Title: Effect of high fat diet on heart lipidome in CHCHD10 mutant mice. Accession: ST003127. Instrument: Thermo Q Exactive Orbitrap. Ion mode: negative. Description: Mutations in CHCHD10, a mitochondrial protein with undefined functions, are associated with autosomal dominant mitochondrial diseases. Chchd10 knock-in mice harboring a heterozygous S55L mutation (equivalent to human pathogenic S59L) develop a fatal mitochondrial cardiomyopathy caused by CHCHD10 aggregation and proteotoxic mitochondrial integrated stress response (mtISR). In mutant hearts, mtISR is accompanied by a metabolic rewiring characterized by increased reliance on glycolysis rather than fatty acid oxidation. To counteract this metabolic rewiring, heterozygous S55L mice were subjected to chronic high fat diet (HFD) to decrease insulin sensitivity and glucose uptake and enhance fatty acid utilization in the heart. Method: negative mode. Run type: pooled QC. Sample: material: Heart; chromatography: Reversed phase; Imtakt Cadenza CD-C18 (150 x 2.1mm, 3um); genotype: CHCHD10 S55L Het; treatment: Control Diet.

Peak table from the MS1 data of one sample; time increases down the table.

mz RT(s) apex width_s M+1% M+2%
700.6018 1311 2.7e5 10 - -
872.6839 1311 2.6e5 8 49 -
710.6314 1312 8.3e5 10 49 11
894.6211 1312 1.0e5 13 40 -
1058.7521 1313 1.4e5 11 - -
631.5654 1313 1.1e5 7 - -
657.5801 1314 6.5e5 7 42 11
765.6253 1314 2.2e5 10 45 15
868.6060 1314 9.3e4 10 76 -
632.5572 1314 8.3e4 8 51 -
675.5899 1314 8.3e4 10 - -
774.6020 1314 2.8e5 8 51 15
800.6183 1315 1.0e6 9 50 13
850.6333 1315 8.2e5 8 53 17
701.6052 1315 4.9e5 11 42 -
771.6394 1315 2.6e5 8 48 14
791.6409 1315 2.2e5 12 56 -
674.5862 1315 1.7e5 11 - -
984.7402 1316 1.7e5 16 52 -
885.5959 1316 8.4e4 11 - -
721.6107 1317 3.1e5 8 48 17
694.5917 1317 1.3e5 8 - -
1215.7788 1317 8.6e4 9 - -
940.7032 1317 8.2e4 9 - -
704.6204 1318 5.9e5 9 52 14
684.6154 1318 5.5e5 12 49 12
720.5761 1318 3.3e5 9 39 -
766.5673 1318 3.0e5 7 58 17
793.6694 1318 2.5e5 8 54 -
606.5812 1318 2.4e5 8 39 -
902.6863 1319 2.0e5 10 74 -
862.7096 1320 6.9e5 9 28 -
792.5829 1320 5.0e5 9 66 18
1193.7975 1320 3.6e5 22 75 32
678.5566 1320 1.1e5 7 - -
636.5939 1320 1.0e5 8 - -
879.6999 1320 9.6e4 10 - -
746.5921 1322 6.1e5 7 49 13
819.6840 1322 4.6e5 8 56 17
924.6755 1322 4.5e5 8 67 20
632.5954 1322 3.6e5 8 59 -
997.7679 1322 2.5e5 8 57 30
810.6829 1322 1.5e5 6 63 -
851.6734 1322 8.7e4 8 71 48
1467.9828 1322 8.4e4 20 - -
941.6993 1323 1.9e5 9 66 -
1103.7507 1323 1.1e5 12 83 -
705.5761 1323 7.1e5 5 35 -
970.6662 1323 9.5e4 9 70 -
1014.7856 1323 8.2e4 8 63 -
751.5666 1324 7.1e5 6 55 21
778.6682 1324 2.3e5 9 54 9
1167.7827 1324 1.2e5 8 69 35
1120.7407 1324 1.0e5 8 64 -
591.5807 1324 8.5e4 6 53 -
864.6814 1324 8.1e4 8 - -
1219.8126 1324 1.1e5 15 62 -
865.6740 1324 1.1e5 8 - -
1078.7369 1325 9.3e4 7 - -
983.7321 1326 1.7e5 14 - -
212.8494 1326 1.0e5 13 - -
1060.7686 1326 9.0e4 19 - -
744.6272 1326 8.5e4 12 - -
1123.7796 1326 5.8e5 8 69 -
745.6308 1326 1.5e5 12 - -
1094.7251 1326 1.3e5 8 73 -
754.6573 1326 1.2e5 8 60 -
1077.7350 1327 1.7e5 8 - -
986.7584 1327 8.5e4 7 73 -
1149.7953 1328 3.1e5 12 79 -
396.1462 1328 8.6e4 11 - -
1028.7689 1328 2.5e5 8 78 -
797.3832 1328 2.1e5 6 - -
312.1719 1328 1.6e5 35 - -
628.5439 1328 1.5e5 9 - -
297.1527 1329 3.0e5 35 15 -
633.8856 1329 2.3e5 19 - -
1054.7849 1329 1.8e5 10 68 26
265.1477 1329 1.8e5 14 - -
603.8922 1329 1.1e5 10 - -
746.5131 1329 9.1e4 13 - -
634.8814 1330 4.8e5 20 44 34
632.8864 1330 1.9e5 20 - -
1059.7631 1330 1.4e5 28 - -
852.6468 1330 1.4e5 8 48 -
340.2029 1330 1.2e5 31 - -
600.8965 1330 1.2e5 11 - -
244.0355 1330 1.1e5 28 - -
377.2727 1330 1.0e5 33 - -
799.4278 1330 8.7e4 4 - -
873.6407 1330 8.3e4 15 - -
638.5708 1331 3.8e5 12 - -
1099.7786 1331 1.8e5 7 61 29
810.6385 1331 9.8e4 16 - -
631.8904 1331 8.1e4 8 - -
646.6106 1332 1.0e6 12 41 12
958.7898 1332 3.5e5 8 61 -
814.6323 1332 3.0e5 6 53 21
771.4796 1332 2.5e5 8 51 65
807.4574 1332 1.9e5 4 - -
1330.2129 1332 1.8e5 6 72 85
821.4962 1332 1.8e5 7 - -
809.4508 1332 1.6e5 8 42 -
820.4976 1332 1.3e5 6 - -
744.5868 1332 1.2e5 6 29 -
736.6451 1332 1.0e5 8 - -
1340.2394 1332 8.3e4 4 76 -
940.7982 1332 8.0e4 5 - -
806.5971 1333 9.3e5 12 58 23
784.6220 1333 3.6e5 9 49 -
972.8057 1333 3.3e5 9 54 22
715.6187 1333 2.8e5 10 47 -
824.4952 1333 2.6e5 9 43 58
602.8916 1333 2.4e5 20 - -
818.4979 1333 2.1e5 5 - -
822.4940 1333 2.0e5 8 68 -
986.8212 1333 1.9e5 6 73 -
654.6038 1333 1.8e5 8 - -
395.1432 1333 1.7e5 22 - -
1061.7773 1333 1.5e5 11 73 -
944.7748 1333 1.4e5 9 65 -
688.6022 1333 1.2e5 11 - -
601.8958 1333 1.0e5 13 - -
1516.9308 1333 9.7e4 6 141 -
1418.9195 1333 9.6e4 11 - -
322.0517 1333 9.4e4 26 - -
720.6134 1333 9.0e4 8 - -
671.5914 1333 8.7e4 6 - -
693.0978 1333 8.7e4 9 - -
787.5412 1333 8.0e4 15 - -
209.8495 1333 8.0e4 11 - -
916.7013 1335 8.5e5 9 49 18
1493.9472 1335 6.9e5 12 101 -
890.6852 1335 6.8e5 9 58 -
698.6301 1335 4.6e5 9 42 -
1367.9011 1335 3.0e5 10 68 45
791.5397 1335 2.6e5 15 - -
767.5416 1335 2.2e5 13 48 -
1085.7793 1335 1.5e5 12 89 -
907.6766 1335 1.3e5 9 - -
655.6062 1335 1.3e5 5 - -
735.6271 1335 1.3e5 8 - -
846.6795 1335 1.1e5 5 - -
728.6419 1335 1.0e5 15 - -
906.6734 1335 9.4e4 5 - -
856.6048 1335 9.4e4 11 - -
855.5953 1335 8.9e4 17 - -
758.6052 1336 2.8e5 9 53 -
718.6369 1336 2.1e5 7 - -
796.4793 1336 2.1e5 7 - -
745.4626 1336 1.5e5 7 25 62
1315.2274 1336 1.2e5 5 - -
783.4388 1336 1.1e5 5 - -
780.5816 1336 8.6e5 9 65 -
946.7904 1336 2.5e5 11 56 -
870.7038 1336 2.4e5 9 - -
667.5484 1336 1.7e5 7 - -
1278.1797 1336 1.3e5 6 82 72
718.5723 1336 8.8e4 4 - -
914.7813 1336 8.7e4 8 - -
781.4395 1336 8.4e4 7 - -
932.7753 1337 2.7e5 11 41 24
1125.7913 1337 2.2e5 19 69 -
798.4797 1337 2.1e5 8 60 48
960.8024 1337 1.8e5 14 54 -
1304.1954 1337 1.8e5 9 78 78
795.4794 1337 1.5e5 8 - -
761.5262 1337 1.4e5 7 - -
734.5915 1337 9.8e5 7 38 -
676.6242 1337 3.1e5 9 41 12
1566.9534 1337 2.7e5 9 - -
639.5740 1337 1.8e5 15 - -
667.6546 1337 1.8e5 5 - -
1030.7836 1337 1.7e5 9 72 -
792.4808 1337 1.5e5 6 - -
683.6551 1337 1.4e5 6 - -
797.4812 1337 1.3e5 9 - -
933.6931 1337 1.2e5 9 - -
719.6400 1337 1.1e5 6 - -
1515.9300 1337 1.0e5 8 - -
904.7116 1337 9.4e4 7 - -
919.7613 1337 9.1e4 9 - -
1004.7691 1338 2.4e5 10 73 -
765.5213 1338 1.4e5 8 - -
693.6851 1338 1.3e5 3 - -
871.7064 1338 1.2e5 11 - -
748.4018 1338 1.1e5 7 30 -
1417.9158 1338 1.1e5 11 - -
760.6072 1339 7.1e5 13 54 16
624.5932 1339 2.2e5 9 40 -
878.6633 1339 1.1e5 6 - -
714.6067 1339 1.1e5 7 - -
641.5852 1339 1.0e5 6 - -
650.6094 1339 5.3e5 8 49 12
1565.9567 1339 3.9e5 20 - -
786.6338 1339 2.6e5 15 47 -
1567.9550 1339 1.2e5 13 54 -
887.7230 1340 6.4e5 10 51 20
1393.9162 1340 5.0e5 8 81 -
788.5467 1340 9.4e4 18 - -
